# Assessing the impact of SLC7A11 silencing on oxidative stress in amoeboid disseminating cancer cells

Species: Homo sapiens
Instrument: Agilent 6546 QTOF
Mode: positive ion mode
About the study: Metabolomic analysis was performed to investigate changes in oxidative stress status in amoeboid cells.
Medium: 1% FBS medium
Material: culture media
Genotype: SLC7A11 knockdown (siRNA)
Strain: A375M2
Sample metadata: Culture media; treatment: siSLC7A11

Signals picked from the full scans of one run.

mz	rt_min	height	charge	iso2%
101.038	7.96	2.3e4	-	-
104.048	7.96	2.1e4	-	-
391.091	7.96	2.1e4	-	-
401.976	7.96	2.0e4	-	-
204.040	7.96	2.0e4	-	-
567.053	7.96	1.8e4	1	-
242.915	7.96	1.5e4	-	-
556.166	7.96	1.5e4	1	-
578.150	7.96	1.4e4	-	-
353.144	7.96	1.4e4	1	-
148.074	7.96	1.4e4	-	-
584.167	7.96	1.3e4	1	-
545.072	7.96	1.2e4	1	-
429.974	7.96	1.2e4	-	-
106.064	7.96	1.2e4	-	-
611.017	7.96	1.2e4	-	-
423.958	7.96	1.2e4	-	-
589.034	7.96	1.1e4	1	-
572.136	7.96	8.8e3	-	-
577.937	7.96	8.8e3	-	-
798.074	7.96	8.8e3	-	-
420.091	7.96	7.6e3	-	-
385.998	7.96	7.6e3	-	-
617.034	7.96	7.6e3	-	-
562.172	7.96	7.6e3	-	-
540.191	7.96	7.5e3	-	-
192.032	7.96	7.1e3	-	-
583.019	7.96	7.0e3	-	-
531.083	7.96	6.8e3	-	-
407.062	7.96	6.5e3	-	-
375.114	7.96	6.4e3	-	-
643.883	7.96	6.1e3	-	-
599.918	7.96	5.4e3	-	-
283.070	7.98	3.3e4	1	-
220.933	7.98	2.1e4	-	-
202.923	7.98	9.5e3	-	-
417.942	7.98	8.1e3	-	-
106.041	7.98	7.1e3	-	-
414.077	7.98	6.9e3	-	-
149.067	7.98	5.5e3	-	-
198.951	7.99	2.5e4	-	-
407.163	7.99	1.7e4	-	-
456.006	7.99	1.7e4	-	-
445.121	7.99	1.2e4	-	-
869.197	7.99	9.8e3	1	-
100.075	7.99	8.4e3	-	-
477.988	7.99	7.7e3	-	-
396.897	7.99	5.5e3	-	-
483.188	8.01	3.2e4	-	-
128.001	8.01	1.8e4	-	-
142.085	8.01	1.5e4	-	-
224.087	8.01	1.4e4	-	-
160.096	8.01	1.4e4	-	-
116.033	8.01	1.3e4	-	-
653.134	8.01	1.3e4	-	-
418.048	8.01	9.8e3	-	-
113.059	8.01	8.9e3	-	-
156.100	8.01	8.7e3	-	-
609.988	8.01	8.4e3	-	-
440.038	8.01	6.6e3	-	-
631.968	8.01	6.4e3	-	-
174.111	8.01	6.1e3	-	-
738.063	8.01	5.8e3	-	-
200.090	8.01	5.5e3	-	-
153.051	8.01	5.5e3	-	-
753.219	8.03	3.5e4	1	-
694.103	8.03	1.3e4	-	-
716.088	8.03	1.3e4	-	-
150.076	8.03	1.3e4	-	-
907.240	8.03	1.3e4	-	-
355.083	8.03	1.2e4	-	-
296.132	8.03	1.2e4	-	-
886.035	8.03	8.2e3	-	-
929.180	8.03	7.6e3	-	-
908.014	8.03	6.9e3	-	-
471.972	8.03	6.7e3	-	-
847.216	8.04	3.0e4	1	23
158.959	8.04	3.0e4	-	-
991.320	8.04	2.8e4	1	-
540.127	8.04	2.4e4	-	-
517.144	8.04	2.2e4	-	-
118.920	8.04	2.2e4	-	-
376.142	8.04	1.7e4	1	-
377.131	8.04	1.7e4	1	-
1013.298	8.04	1.6e4	-	-
260.089	8.04	1.6e4	-	-
424.112	8.04	1.4e4	2	-
350.096	8.04	1.4e4	-	-
732.053	8.04	1.3e4	-	-
176.970	8.04	1.2e4	-	-
658.215	8.04	8.8e3	-	-
102.925	8.04	8.5e3	-	-
452.134	8.04	7.9e3	-	-
366.120	8.04	7.7e3	-	-
748.022	8.04	6.6e3	-	-
380.086	8.04	5.9e3	-	-
378.125	8.04	5.8e3	-	-
245.048	8.04	5.8e3	-	-
490.111	8.06	3.3e4	-	-
339.087	8.06	3.1e4	-	-
110.059	8.06	2.3e4	-	-
233.057	8.06	1.8e4	-	-
101.070	8.06	1.4e4	-	-
114.090	8.06	1.4e4	-	-
454.125	8.06	1.2e4	-	-
262.040	8.06	1.2e4	-	-
115.086	8.06	8.8e3	-	-
479.152	8.06	8.1e3	-	-
428.825	8.06	5.9e3	-	-
354.163	8.08	2.1e4	1	-
392.150	8.08	1.6e4	-	-
433.135	8.09	2.6e4	1	-
438.180	8.09	2.4e4	-	-
184.041	8.09	2.3e4	-	-
295.126	8.09	2.3e4	1	-
127.061	8.09	1.8e4	-	-
313.083	8.09	1.7e4	-	-
436.387	8.09	1.4e4	-	-
230.046	8.09	1.3e4	-	-
875.271	8.09	1.3e4	-	-
277.115	8.09	1.1e4	-	-
239.083	8.09	1.0e4	-	-
142.031	8.09	9.9e3	-	-
259.106	8.09	9.7e3	-	-
436.412	8.09	8.9e3	-	-
436.511	8.09	5.7e3	-	-
421.112	8.09	5.6e3	-	-
156.010	8.09	5.4e3	-	-
1306.903	8.11	2.0e4	-	-
1309.397	8.11	9.0e3	-	-
436.438	8.11	5.6e3	-	-
376.114	8.14	2.9e4	1	8
247.073	8.14	1.3e4	1	-
199.069	8.16	8.4e3	-	-
331.112	8.19	1.3e4	-	-
342.089	8.19	7.0e3	-	-
295.072	8.19	6.1e3	-	-
214.072	8.19	5.4e3	-	-
1307.917	8.28	6.3e3	-	-
1309.425	8.31	6.2e3	1	-
1523.968	8.33	2.5e4	2	-
289.069	8.33	1.1e4	-	-
202.080	8.33	7.8e3	-	-
289.087	8.34	3.7e4	-	-
130.049	8.34	2.7e4	-	-
304.094	8.34	8.1e3	-	-
1305.400	8.34	7.8e3	-	-
868.267	8.34	6.3e3	-	-
186.057	8.36	3.1e4	1	10
202.051	8.36	2.2e4	-	-
373.123	8.36	2.2e4	-	-
131.037	8.36	1.2e4	-	-
1344.344	8.36	1.1e4	1	32
261.073	8.36	6.3e3	-	-
436.489	8.36	6.0e3	2	-
259.094	8.38	3.3e4	-	-
185.036	8.38	3.0e4	1	-
909.216	8.38	2.6e4	1	22
187.052	8.38	2.2e4	1	-
1288.392	8.38	1.9e4	1	26
1047.233	8.38	1.7e4	1	26
160.041	8.38	1.6e4	-	-
1000.310	8.38	1.4e4	1	21
141.047	8.38	1.1e4	-	-
1482.362	8.38	1.0e4	1	-
1328.378	8.38	9.7e3	1	34
262.076	8.38	7.9e3	-	-
1344.358	8.38	6.7e3	1	50
418.549	8.38	6.4e3	-	-
148.063	8.38	6.0e3	-	-
418.409	8.38	6.0e3	3	-
185.045	8.38	5.9e3	-	-
108.066	8.38	5.7e3	-	-
418.533	8.38	5.5e3	3	-
135.054	8.39	2.7e4	-	-
853.260	8.39	2.3e4	1	21
293.081	8.39	1.7e4	1	-
266.093	8.39	1.7e4	-	-
129.065	8.39	1.3e4	-	-
418.396	8.39	1.2e4	1	-
1085.178	8.39	1.2e4	1	-
418.419	8.39	1.0e4	3	-
1029.223	8.39	9.8e3	-	-
215.046	8.39	9.0e3	-	-
418.494	8.39	8.5e3	3	-
418.521	8.39	8.4e3	3	-
1069.210	8.39	8.2e3	-	-
457.119	8.39	8.0e3	-	-
418.569	8.39	7.7e3	3	-
155.080	8.39	5.9e3	-	-
910.234	8.39	5.8e3	-	-
371.120	8.39	5.5e3	-	-
1310.374	8.39	5.5e3	-	-
418.370	8.41	2.5e4	-	-
615.167	8.41	2.3e4	1	13
875.241	8.41	1.7e4	1	24
835.249	8.41	1.4e4	1	-
891.206	8.41	1.1e4	1	-
418.471	8.41	1.1e4	3	-
418.447	8.41	9.8e3	3	-
327.152	8.41	9.1e3	-	-
876.242	8.41	7.1e3	-	-
418.626	8.41	6.8e3	3	-
416.125	8.41	6.2e3	-	-
1270.381	8.41	6.1e3	-	-
1051.199	8.41	5.7e3	-	-
418.483	8.41	5.7e3	-	-
587.161	8.43	1.6e4	1	-
632.038	8.43	1.6e4	-	-
139.031	8.43	1.3e4	-	-
281.096	8.43	9.6e3	-	-
1067.169	8.43	7.8e3	-	-
281.076	8.43	7.8e3	-	-
897.223	8.43	7.1e3	-	-
737.123	8.43	6.9e3	-	-
826.010	8.43	6.7e3	-	-
857.229	8.43	6.5e3	-	-
496.163	8.43	6.4e3	-	-
136.060	8.43	6.3e3	-	-
439.108	8.43	5.4e3	-	-
456.077	8.44	1.6e4	1	-
100.111	8.44	1.0e4	-	-
462.092	8.44	6.7e3	-	-
547.170	8.44	6.2e3	-	-
169.132	8.44	6.2e3	-	-
654.016	8.44	5.7e3	-	-
103.053	8.46	3.4e4	-	-
229.153	8.46	1.5e4	-	-
297.139	8.46	1.3e4	-	-
197.988	8.46	1.3e4	-	-
634.072	8.46	7.7e3	1	91
877.275	8.48	2.9e4	1	20
687.995	8.48	7.2e3	-	-
1091.184	8.48	6.7e3	1	-
379.195	8.48	6.3e3	-	-
397.205	8.48	6.1e3	-	-
883.280	8.49	3.5e4	1	18
177.062	8.49	2.7e4	-	-
106.039	8.49	2.4e4	-	-
905.260	8.49	1.8e4	1	-
899.252	8.49	1.2e4	1	-
148.049	8.49	1.0e4	-	-
915.224	8.49	1.0e4	1	-
921.231	8.49	9.0e3	1	-
317.073	8.49	8.2e3	-	-
269.111	8.49	8.1e3	-	-
618.106	8.49	8.1e3	-	-
640.081	8.49	7.5e3	-	-
1097.188	8.49	7.2e3	-	-
267.095	8.49	7.0e3	-	-
121.990	8.49	6.1e3	-	-
250.070	8.49	5.7e3	-	-
480.098	8.51	3.0e4	1	-
656.055	8.51	2.8e4	1	12
209.127	8.51	2.3e4	1	-
635.348	8.51	2.0e4	3	-
306.189	8.51	1.5e4	-	-
329.079	8.51	1.4e4	-	-
125.539	8.51	1.3e4	-	-
277.113	8.51	1.2e4	-	-
140.001	8.51	1.2e4	-	-
132.042	8.51	9.7e3	-	-
119.035	8.51	9.3e3	-	-
242.098	8.51	9.2e3	-	-
178.070	8.51	9.0e3	-	-
188.072	8.51	9.0e3	-	-
293.107	8.51	8.6e3	-	-
450.155	8.51	7.8e3	-	-
662.070	8.51	7.5e3	-	-
678.040	8.51	7.2e3	-	-
108.054	8.51	7.1e3	-	-
107.048	8.51	6.7e3	-	-
694.008	8.51	6.4e3	-	-
477.012	8.51	6.2e3	-	-
290.100	8.53	1.1e4	-	-
486.107	8.53	8.8e3	1	-
349.136	8.53	7.8e3	-	-
102.054	8.53	6.4e3	-	-
333.151	8.53	6.1e3	-	-
869.964	8.53	6.0e3	-	-
234.077	8.53	5.5e3	-	-
215.036	8.53	5.5e3	-	-
373.137	8.53	5.4e3	-	-
144.101	8.54	1.0e4	-	-
832.016	8.54	9.9e3	-	-
480.164	8.54	9.9e3	1	-
323.132	8.54	9.6e3	-	-
173.079	8.56	2.7e4	1	-
345.114	8.56	1.1e4	-	-
502.083	8.56	8.8e3	-	-
121.083	8.56	6.6e3	-	-
481.103	8.56	5.4e3	-	-
277.077	8.58	2.3e4	1	-
293.042	8.58	7.7e3	-	-
469.004	8.58	5.5e3	-	-
491.131	8.59	2.2e4	-	-
116.069	8.59	2.0e4	-	-
140.949	8.59	1.0e4	-	-
374.139	8.59	7.3e3	-	-
212.072	8.61	3.3e4	1	9
236.898	8.61	2.5e4	-	-
275.105	8.61	1.8e4	-	-
209.090	8.61	1.3e4	-	-
297.085	8.61	1.2e4	1	-
349.108	8.61	1.1e4	-	-
218.888	8.61	8.4e3	-	-
374.901	8.61	6.8e3	-	-
186.147	8.61	5.9e3	-	-
136.930	8.61	5.7e3	-	-
428.826	8.63	1.6e4	-	-
180.928	8.63	1.3e4	-	-
672.028	8.63	1.2e4	1	-
255.095	8.63	1.2e4	1	-
130.064	8.63	9.5e3	-	-
124.075	8.63	9.2e3	-	-
218.938	8.63	8.9e3	-	-
420.183	8.63	8.8e3	-	-
341.093	8.63	7.9e3	-	-
279.684	8.63	7.4e3	2	-
283.124	8.63	6.2e3	-	-
496.067	8.63	5.8e3	-	-
869.255	8.64	2.5e4	1	-
102.925	8.64	2.3e4	-	-
134.059	8.64	2.1e4	-	-
586.102	8.64	1.9e4	1	-
261.142	8.64	1.3e4	1	-
298.868	8.64	1.2e4	-	-
132.101	8.64	1.1e4	-	-
454.104	8.64	9.1e3	2	-
891.236	8.64	8.9e3	1	-
258.880	8.64	8.8e3	-	-
615.166	8.64	8.6e3	-	-
341.091	8.64	8.3e3	-	-
246.933	8.64	7.0e3	-	-
198.110	8.64	6.5e3	-	-
117.930	8.64	6.1e3	-	-
156.079	8.66	2.8e4	-	-
202.084	8.66	2.6e4	-	-
116.940	8.66	2.2e4	-	-
198.939	8.66	1.6e4	1	21
585.370	8.66	1.5e4	1	-
196.915	8.66	1.1e4	-	-
109.942	8.66	7.3e3	-	-
249.155	8.68	2.3e4	1	-
176.970	8.68	2.1e4	-	-
847.989	8.69	6.1e3	1	-
524.154	8.69	5.6e3	-	-
431.106	8.71	1.6e4	-	-
434.842	8.71	7.5e3	-	-
252.863	8.73	1.3e4	-	-
164.088	8.73	1.1e4	-	-
455.940	8.73	6.7e3	-	-
604.143	8.73	6.4e3	-	-
135.969	8.74	3.0e4	-	-
109.012	8.74	2.5e4	1	13
284.008	8.74	2.0e4	2	-
181.074	8.74	1.8e4	1	-
631.158	8.74	1.7e4	1	18
166.016	8.74	1.4e4	-	-
122.044	8.74	1.4e4	-	-
242.915	8.74	1.2e4	-	-
150.039	8.74	1.0e4	-	-
138.021	8.74	9.6e3	-	-
202.923	8.74	9.5e3	-	-
246.024	8.74	9.3e3	-	-
615.180	8.74	9.0e3	1	-
585.898	8.74	7.8e3	-	-
276.019	8.74	7.5e3	-	-
122.026	8.74	7.4e3	-	-
461.957	8.74	7.2e3	-	-
258.003	8.74	7.2e3	-	-
742.970	8.74	7.2e3	-	-
845.066	8.74	6.7e3	-	-
613.013	8.74	6.5e3	-	-
338.001	8.74	6.4e3	-	-
110.974	8.74	6.2e3	-	-
871.270	8.74	6.0e3	1	-
591.914	8.74	5.9e3	-	-
310.017	8.74	5.7e3	-	-
353.978	8.76	3.6e4	1	-
399.104	8.76	3.3e4	-	-
356.011	8.76	2.8e4	1	-
220.933	8.76	2.7e4	-	-
152.054	8.76	1.6e4	-	-
140.069	8.76	1.6e4	-	-
164.000	8.76	1.4e4	-	-
377.993	8.76	1.2e4	-	-
120.011	8.76	1.0e4	-	-
152.037	8.76	9.8e3	-	-
124.060	8.76	8.5e3	-	-
358.002	8.76	8.4e3	-	-
442.143	8.76	8.1e3	-	-
100.027	8.76	7.1e3	-	-
569.924	8.76	6.9e3	-	-
569.932	8.76	6.7e3	-	-
680.104	8.76	6.5e3	-	-
547.951	8.76	6.4e3	-	-
353.100	8.76	6.2e3	-	-
249.059	8.78	3.1e4	-	-
410.165	8.78	1.3e4	-	-
